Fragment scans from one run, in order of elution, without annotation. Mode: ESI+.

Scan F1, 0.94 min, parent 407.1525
strong (>30%): 407.1522
medium (5-30%): 70.0654 72.0811 81.0337 86.0965
weak (<5%): 84.0809 89.9866 115.1254 117.9683 136.0755 152.0708 152.8263 173.1284 390.2117

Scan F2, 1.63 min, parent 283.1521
strong (>30%): 283.1517
medium (5-30%): 62.9745 69.0703 70.0655 72.0629 74.0603 81.0698 84.0809 93.0699 116.1072 139.0389 142.1229 153.0660 164.9209 164.9302 201.9590 205.0603 238.1067 269.1794

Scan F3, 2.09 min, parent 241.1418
strong (>30%): 241.1413
medium (5-30%): 70.0655 84.0446 84.0810 86.0965 95.0493 99.0441 107.0857 109.0650 119.0856 123.0806 125.0964 135.0807 143.1069 149.0964 150.0916 151.0755 177.0914 178.0864 196.0975 196.1703 197.1291 201.0215 215.0819 219.0315 223.0965 224.0918 225.1235

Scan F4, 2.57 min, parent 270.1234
strong (>30%): 270.1237
medium (5-30%): 72.0811 99.0441 135.0807 154.0865 217.1225 235.0964 235.1329
weak (<5%): 70.0654 81.0700 84.0809 86.0965 95.0855 105.0699 107.0855 109.0649 123.0806 124.0760 127.0758 133.1016 136.0762 137.0601 151.0755 173.0963 175.0755 193.1227 207.1020 253.1069

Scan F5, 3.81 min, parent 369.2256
strong (>30%): 369.2251
medium (5-30%): 79.0546 81.0338 81.0701 93.0701 95.0858 97.0650 99.0443 99.0805 101.0598 105.0700 107.0859 111.0807 116.0708 119.0859 121.1017 123.0809 125.0968 133.1017 137.0967 147.1173 149.0967 151.0846 157.0971 173.1331 185.1331 299.2017 317.2112

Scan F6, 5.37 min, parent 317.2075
strong (>30%): 317.2068
medium (5-30%): 55.0615 69.0701 70.0717 81.0699 83.0857 90.9766 93.0700 95.0855 97.0648 99.0439 101.0598 107.0854 109.0648 115.0753 115.9847 123.0805 125.9871 149.0598 150.0632 215.1085 229.7602 298.2740 301.0316
weak (<5%): 54.9843

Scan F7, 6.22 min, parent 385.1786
strong (>30%): 385.1787
medium (5-30%): 81.0702 91.8870 91.8894 95.0856 109.1016 118.9922 135.0444 165.0910 174.0859 193.8806 219.1228 248.7564 297.1875 313.8336 369.2764
weak (<5%): 90.9768

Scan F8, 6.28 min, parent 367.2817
strong (>30%): 367.2819
medium (5-30%): 57.0703 69.0703 90.9767 91.8889 101.0599 119.1522 123.0419 123.0809 124.9002 133.9305 145.1078 153.8936 209.0782 213.7668 254.8995 313.1264

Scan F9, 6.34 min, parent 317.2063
strong (>30%): 317.2063
medium (5-30%): 97.0650 99.0440 101.0598 109.0650 115.0758 123.0808 155.1071 169.0863
weak (<5%): 62.9822 69.0703 95.0856 104.0183 191.1429

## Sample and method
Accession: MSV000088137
